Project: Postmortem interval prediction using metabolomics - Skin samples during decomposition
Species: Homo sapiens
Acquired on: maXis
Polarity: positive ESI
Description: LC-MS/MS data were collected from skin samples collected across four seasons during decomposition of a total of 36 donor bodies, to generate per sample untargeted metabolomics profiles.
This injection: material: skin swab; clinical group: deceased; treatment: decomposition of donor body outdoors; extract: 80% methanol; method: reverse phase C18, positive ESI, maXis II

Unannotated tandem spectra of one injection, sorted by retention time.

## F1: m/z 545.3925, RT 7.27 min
107.085 6
185.125 6
229.150 16
233.070 5
243.129 5
249.111 6
333.246 5
337.105 11
527.423 5
545.400 100

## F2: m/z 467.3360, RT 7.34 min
109.104 43
154.121 100
155.108 27
173.118 43
179.149 31
188.130 83
277.216 88
279.233 41
295.230 89
297.237 29

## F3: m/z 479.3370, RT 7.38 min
116.077 33
167.073 41
177.131 32
197.078 28
207.098 48
221.110 69
319.225 27
325.196 70
337.230 28
479.338 100

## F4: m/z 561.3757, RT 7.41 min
207.134 8
249.067 12
249.142 54
251.122 11
267.161 23
275.163 9
335.198 17
335.224 12
559.362 18
561.375 100

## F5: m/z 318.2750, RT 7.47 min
145.086 2
149.017 4
149.052 3
150.066 11
151.064 5
219.219 3
233.152 4
271.129 3
281.195 2
318.276 100

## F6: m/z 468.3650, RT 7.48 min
154.121 77
188.127 100
277.212 52
279.222 18
293.212 40
294.211 25
295.221 45
449.324 19
449.348 18
451.353 17

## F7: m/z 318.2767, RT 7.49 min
97.099 4
131.075 3
149.065 7
150.065 10
151.869 2
174.109 3
219.138 3
274.150 5
318.273 100

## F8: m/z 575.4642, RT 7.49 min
151.114 31
277.216 69
293.214 100
294.216 40
295.228 53
296.295 58
337.104 36
365.122 30
573.454 92
575.460 35

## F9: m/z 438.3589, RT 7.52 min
175.148 29
179.140 30
194.119 28
207.099 29
275.208 25
293.212 100
306.246 39
321.243 41
420.321 27
436.348 27

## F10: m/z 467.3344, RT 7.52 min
95.086 37
154.123 46
173.115 34
188.126 56
189.119 38
219.217 35
277.214 56
279.230 49
293.212 100
295.204 44

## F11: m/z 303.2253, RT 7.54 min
169.111 21
175.919 19
181.145 55
225.227 100
226.223 54
249.140 46
256.157 61
301.131 46
301.173 47
301.300 40

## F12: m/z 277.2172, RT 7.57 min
93.064 87
107.077 100
109.097 54
121.099 87
123.047 48
123.080 57
170.114 63
175.088 55
206.165 52
249.219 80

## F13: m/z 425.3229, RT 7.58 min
129.083 34
180.988 54
265.252 100
279.227 85
282.278 46
292.267 49
408.321 71
408.340 68
409.343 37
423.361 39

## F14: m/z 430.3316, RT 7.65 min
91.047 13
120.079 38
166.046 15
166.086 100
180.151 14
283.196 14
324.293 16
411.275 20
411.328 14
428.342 36

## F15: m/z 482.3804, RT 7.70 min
166.122 16
168.140 100
169.143 25
186.152 27
199.131 23
201.118 15
202.143 74
295.224 20
479.338 25
480.330 38

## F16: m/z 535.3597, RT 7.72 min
137.133 5
197.072 5
223.129 4
224.155 4
282.158 5
335.245 4
519.366 10
533.267 4
533.386 28
535.357 100

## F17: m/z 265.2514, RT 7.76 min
95.089 15
97.101 22
109.101 22
121.101 9
136.118 10
165.168 9
219.180 10
247.247 36
249.140 14
265.248 100

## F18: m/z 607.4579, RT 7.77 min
139.115 57
277.217 100
278.220 53
279.220 60
293.214 82
295.222 95
297.246 76
309.209 59
323.227 95
605.428 76

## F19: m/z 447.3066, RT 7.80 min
123.081 7
167.067 9
259.037 9
303.231 100
304.227 28
315.117 8
389.176 9
445.168 7
445.231 47
447.308 48

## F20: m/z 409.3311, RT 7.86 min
146.096 85
148.117 82
165.063 95
175.116 93
183.141 100
294.233 85
307.233 87
308.210 88
391.233 100
407.320 95

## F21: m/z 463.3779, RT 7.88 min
177.093 58
201.196 64
207.099 61
367.378 60
403.346 43
417.384 52
427.357 43
445.371 62
446.370 66
463.371 100

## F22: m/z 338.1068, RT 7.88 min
111.075 7
111.112 6
166.123 7
169.851 9
209.191 8
223.133 8
245.236 15
263.213 6
321.215 7
338.109 100

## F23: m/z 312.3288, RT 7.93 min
137.056 29
149.056 29
192.093 34
242.243 55
277.200 32
277.223 32
293.181 27
293.213 100
295.232 50
310.309 44

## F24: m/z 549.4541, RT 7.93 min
171.108 18
173.114 16
179.146 19
189.109 23
195.140 19
237.224 26
277.218 100
295.224 55
377.341 20
547.339 16

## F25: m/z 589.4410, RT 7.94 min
135.123 15
257.028 16
275.198 19
293.211 23
297.246 30
309.200 15
311.216 16
587.393 17
587.428 41
589.445 100

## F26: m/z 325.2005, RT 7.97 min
85.105 11
95.065 11
111.121 10
213.188 10
227.127 9
265.255 16
282.296 10
291.186 12
323.295 47
325.196 100

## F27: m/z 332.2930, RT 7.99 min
149.020 5
150.056 6
218.867 6
233.143 5
306.113 5
315.230 6
330.183 9
330.258 7
330.311 11
332.294 100

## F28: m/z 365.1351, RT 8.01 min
81.070 3
97.101 3
119.092 3
159.124 3
187.151 3
244.090 3
251.180 3
363.242 5
363.281 24
365.131 100

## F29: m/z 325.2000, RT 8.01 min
97.064 100
151.148 79
161.098 86
184.137 77
265.257 94
269.136 81
283.266 86
284.264 66
323.263 82
323.301 99

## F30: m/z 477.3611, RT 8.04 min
183.097 18
194.123 26
212.093 22
221.119 54
233.082 26
351.182 18
401.335 17
475.350 19
475.383 20
477.362 100

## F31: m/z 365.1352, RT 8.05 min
81.071 1
100.080 2
123.116 1
159.122 1
173.136 1
199.158 1
239.192 1
241.195 1
363.287 12
365.137 100

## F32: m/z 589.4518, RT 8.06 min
279.239 50
291.193 45
292.182 64
293.207 62
295.215 75
319.232 46
334.238 48
573.456 54
586.428 47
587.435 100

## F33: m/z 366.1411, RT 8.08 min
81.072 7
109.101 8
111.113 10
149.126 9
203.179 11
243.088 11
297.259 10
337.993 8
349.275 7
366.139 100

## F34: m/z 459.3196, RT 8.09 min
226.142 66
243.121 71
285.163 59
297.277 68
398.357 70
403.100 58
411.275 62
419.247 70
421.306 61
457.357 100

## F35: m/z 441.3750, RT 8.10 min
88.042 9
95.086 12
109.059 5
177.116 5
189.161 6
235.173 7
259.237 5
287.234 6
439.331 9
441.379 100

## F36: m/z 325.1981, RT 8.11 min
97.070 41
111.110 48
115.060 55
251.190 39
282.290 30
283.263 54
291.195 100
307.247 93
309.155 33
323.190 37

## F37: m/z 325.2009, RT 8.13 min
137.079 74
137.101 98
161.092 96
228.208 100
240.238 81
265.117 88
269.125 75
283.256 91
298.209 84
308.256 89

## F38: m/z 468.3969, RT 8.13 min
155.106 20
168.108 20
168.141 100
169.141 25
173.123 19
186.154 72
189.075 18
204.160 84
205.138 24
297.238 23

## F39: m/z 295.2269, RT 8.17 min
95.050 52
119.092 34
151.111 64
153.109 33
164.091 31
183.132 35
189.109 33
277.137 34
277.216 100
293.204 56

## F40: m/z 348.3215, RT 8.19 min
159.096 14
180.176 27
346.226 15
346.323 20
348.317 100

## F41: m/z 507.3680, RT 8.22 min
170.118 15
173.120 17
228.163 24
229.144 23
323.288 28
337.271 17
472.360 13
487.331 13
491.381 23
507.364 100

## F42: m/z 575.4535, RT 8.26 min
95.087 100
123.117 37
171.102 50
248.165 42
249.223 43
275.197 88
277.208 38
279.236 46
294.234 55
295.221 54

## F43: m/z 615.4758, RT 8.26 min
93.069 9
261.117 10
317.204 52
318.207 25
319.229 34
321.202 14
321.233 21
333.189 17
335.215 10
613.439 100

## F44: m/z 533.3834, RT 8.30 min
93.065 4
163.061 4
168.149 4
195.103 5
233.151 4
277.229 4
339.289 4
531.305 6
531.385 5
533.378 100

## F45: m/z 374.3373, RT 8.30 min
151.096 15
227.009 12
260.204 10
333.304 6
337.277 8
348.762 4
355.276 8
358.344 8
374.333 100

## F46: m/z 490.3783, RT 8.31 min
107.086 8
143.089 8
173.128 9
208.134 13
286.180 6
291.195 7
344.257 10
471.324 6
475.361 16
490.373 100

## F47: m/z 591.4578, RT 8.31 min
277.216 25
278.220 17
293.210 15
295.169 15
295.225 37
297.239 24
335.198 15
335.225 19
589.440 56
591.452 100

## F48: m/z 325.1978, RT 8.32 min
115.106 16
142.126 16
167.138 23
199.168 21
213.056 18
222.968 19
256.255 42
323.224 47
323.282 28
325.198 100

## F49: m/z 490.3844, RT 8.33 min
109.108 8
183.141 8
207.111 10
208.085 8
209.121 11
279.198 8
353.275 9
487.330 8
488.366 26
490.380 100

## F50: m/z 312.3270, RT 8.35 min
88.077 7
135.082 6
139.067 6
149.062 7
153.113 9
165.123 5
227.127 7
293.184 7
295.211 7
312.327 100

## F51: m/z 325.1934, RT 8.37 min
121.027 16
125.097 15
156.998 12
157.124 21
172.136 19
183.143 18
191.102 12
199.103 14
265.143 14
325.189 100

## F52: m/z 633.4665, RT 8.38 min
195.088 20
277.215 23
319.228 59
335.213 39
339.298 17
503.331 40
613.494 28
630.468 17
631.446 41
633.473 100

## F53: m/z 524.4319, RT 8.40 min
184.136 98
185.134 34
210.187 32
242.175 100
243.176 26
244.193 21
275.206 20
323.287 86
324.297 17
524.432 100

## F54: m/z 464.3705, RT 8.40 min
97.025 9
109.022 10
154.126 10
182.120 100
200.132 10
276.207 9
446.362 17
446.379 16
447.372 10
462.335 11

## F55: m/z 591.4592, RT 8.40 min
189.112 30
277.220 35
278.216 31
279.231 89
288.197 37
295.229 31
297.246 38
306.212 100
589.440 82
591.467 83

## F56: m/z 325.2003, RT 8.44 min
97.052 10
111.108 7
125.099 10
135.111 12
193.122 12
220.210 12
285.278 8
323.266 8
323.300 16
325.199 100

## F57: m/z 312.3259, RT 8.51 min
112.114 4
121.105 5
171.121 4
271.269 4
275.195 4
278.211 4
293.186 7
293.217 10
310.310 22
312.326 100

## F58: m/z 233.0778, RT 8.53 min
232.183 6
233.078 100
233.468 4

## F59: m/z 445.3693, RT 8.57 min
135.079 12
163.072 16
165.093 32
185.134 14
189.125 15
202.103 15
203.110 19
427.302 19
427.348 20
445.376 100

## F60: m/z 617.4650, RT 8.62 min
195.102 8
243.117 6
319.227 36
333.199 6
335.194 15
335.225 23
337.246 7
614.454 6
615.358 12
615.464 100

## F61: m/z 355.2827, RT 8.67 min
187.121 6
195.057 7
195.134 9
284.246 10
284.283 39
285.299 7
314.318 7
353.255 10
353.374 14
355.279 100

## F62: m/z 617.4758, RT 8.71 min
279.237 4
317.213 4
321.248 4
323.299 4
333.201 4
335.214 12
351.287 4
614.360 4
615.459 30
617.476 100

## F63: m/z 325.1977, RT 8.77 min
106.061 17
151.144 11
182.194 10
208.146 11
296.328 11
305.260 13
306.312 23
307.197 11
323.277 11
325.200 100

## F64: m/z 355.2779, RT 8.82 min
161.059 9
173.121 12
196.132 5
245.209 7
277.218 7
337.221 5
337.274 6
353.274 17
353.314 7
355.282 100

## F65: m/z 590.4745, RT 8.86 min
173.125 14
192.141 17
193.147 12
210.148 17
290.208 21
308.219 10
309.237 17
326.230 10
543.437 10
590.476 100

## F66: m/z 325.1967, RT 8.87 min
151.140 100
183.115 83
191.108 72
208.135 86
270.142 82
279.231 69
307.220 54
307.312 60
323.111 46
323.206 31

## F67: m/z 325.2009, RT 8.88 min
96.079 73
125.088 51
135.119 100
198.189 64
217.150 59
267.127 47
279.201 24
306.168 76
307.191 53
308.260 35

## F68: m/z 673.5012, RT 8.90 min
95.084 3
120.086 3
280.236 3
335.216 5
339.264 3
391.234 2
670.456 4
670.558 3
671.477 10
673.494 100

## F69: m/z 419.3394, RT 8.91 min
141.123 8
178.152 15
180.996 10
331.248 10
365.312 8
417.347 10
419.344 100

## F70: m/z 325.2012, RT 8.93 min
99.081 11
137.101 16
211.145 12
250.117 9
306.200 11
306.307 5
308.221 5
323.178 6
323.205 10
325.201 100

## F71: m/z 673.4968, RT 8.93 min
121.103 5
197.183 5
235.126 5
335.207 7
375.291 7
377.202 5
545.349 6
671.436 6
671.481 12
673.504 100

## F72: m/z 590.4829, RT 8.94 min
192.135 24
211.130 22
246.221 20
277.222 24
290.213 39
295.268 22
297.260 23
306.207 51
333.204 26
590.475 100

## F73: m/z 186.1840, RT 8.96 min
186.150 22
186.184 100

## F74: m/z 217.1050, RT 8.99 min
113.060 18
141.093 24
217.105 100

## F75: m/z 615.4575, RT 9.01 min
109.101 11
178.037 10
275.187 9
277.207 15
321.242 11
321.276 15
333.147 14
333.199 88
334.194 11
615.466 100

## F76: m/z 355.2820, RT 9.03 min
99.085 100
178.117 69
222.052 52
277.222 36
284.277 51
335.260 77
337.253 69
340.069 54
353.259 83
353.369 34

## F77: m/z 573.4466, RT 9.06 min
145.114 4
173.136 5
181.150 4
264.237 5
291.186 5
317.200 6
319.224 25
337.122 7
571.437 16
573.441 100

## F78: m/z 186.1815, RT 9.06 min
144.144 100

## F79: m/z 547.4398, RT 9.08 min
109.099 12
139.110 10
189.128 10
237.219 15
251.199 9
291.200 11
292.239 10
319.263 8
350.221 9
547.439 100

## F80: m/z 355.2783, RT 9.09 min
109.105 10
222.032 5
287.151 7
319.189 7
338.209 7
338.346 8
353.183 5
353.313 4
353.348 14
355.279 100

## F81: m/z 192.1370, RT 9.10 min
105.049 55
105.064 100

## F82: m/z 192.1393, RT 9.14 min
105.067 9
106.076 14
122.056 16
122.091 27
123.130 8
192.135 100

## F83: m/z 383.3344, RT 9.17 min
148.067 14
163.101 17
183.105 15
186.185 15
247.213 18
269.149 15
293.198 21
312.302 15
313.332 21
383.338 100

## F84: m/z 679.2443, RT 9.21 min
305.217 7
337.104 46
338.101 23
365.061 9
365.134 100
366.138 12
493.378 11
675.491 11
676.520 10
677.514 12

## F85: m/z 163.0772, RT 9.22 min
105.023 21
163.076 100

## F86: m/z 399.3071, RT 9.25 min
122.106 11
173.100 7
209.117 9
245.224 10
299.138 6
341.107 7
353.261 6
396.860 3
397.282 4
399.307 100

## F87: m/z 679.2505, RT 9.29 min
337.103 49
338.085 7
338.115 13
365.078 8
365.139 100
366.091 8
366.141 12
676.508 23
676.554 8
677.527 11

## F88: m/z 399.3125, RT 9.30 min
210.086 73
274.282 16
299.136 69
299.163 37
325.243 42
372.233 75
397.257 100

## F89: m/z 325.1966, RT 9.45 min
117.098 13
137.078 12
149.058 14
213.056 7
323.159 18
323.197 11
323.272 15
323.291 16
323.314 10
325.192 100

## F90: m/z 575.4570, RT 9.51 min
97.095 100
121.095 61
122.993 61
152.069 61
177.124 62
183.139 79
308.230 62
319.225 62
337.103 97
365.135 83

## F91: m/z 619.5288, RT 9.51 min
228.903 34
259.237 33
307.151 31
321.249 33
383.332 34
436.967 31
601.497 100
602.525 35
617.561 32
619.521 76

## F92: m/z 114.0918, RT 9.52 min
114.026 15
114.035 20
114.058 17
114.088 100

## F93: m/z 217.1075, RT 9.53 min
171.941 13
217.106 100

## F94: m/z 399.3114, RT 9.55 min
97.098 11
223.774 4
241.147 8
250.091 4
272.226 12
365.280 12
380.341 8
397.265 7
399.310 100

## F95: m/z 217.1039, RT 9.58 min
134.096 100
189.123 56

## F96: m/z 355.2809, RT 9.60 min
103.079 12
214.149 8
279.230 10
309.234 10
327.878 4
353.238 11
355.276 100

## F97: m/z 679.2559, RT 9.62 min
179.124 4
337.103 58
338.103 12
342.307 5
365.136 100
366.111 11
366.142 36
367.146 4
551.304 4
677.501 4

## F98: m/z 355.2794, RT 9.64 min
163.155 10
187.129 7
213.129 7
227.126 6
267.062 6
337.256 6
337.290 12
353.258 9
355.283 100

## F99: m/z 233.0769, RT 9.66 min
101.899 4
190.869 13
216.146 12
233.074 100

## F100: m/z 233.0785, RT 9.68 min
105.064 100

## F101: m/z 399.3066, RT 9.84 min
191.033 12
243.962 3
248.079 5
338.119 7
359.192 6
397.149 8
397.216 6
397.290 7
399.304 100

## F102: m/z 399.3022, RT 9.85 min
130.063 10
261.101 2
264.226 7
271.137 11
322.131 4
337.091 10
379.293 10
397.318 3
399.307 100

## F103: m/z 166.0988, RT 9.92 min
124.091 20
125.081 10
148.082 13
166.102 100

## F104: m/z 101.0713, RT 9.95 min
84.868 6
101.072 100

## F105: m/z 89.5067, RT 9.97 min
77.992 20
87.005 100
87.158 7
88.006 32

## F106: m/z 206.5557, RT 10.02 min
84.937 11
102.933 8
105.034 100
143.990 14
162.008 16
171.966 7
195.047 9
197.012 13
198.010 11
200.979 9
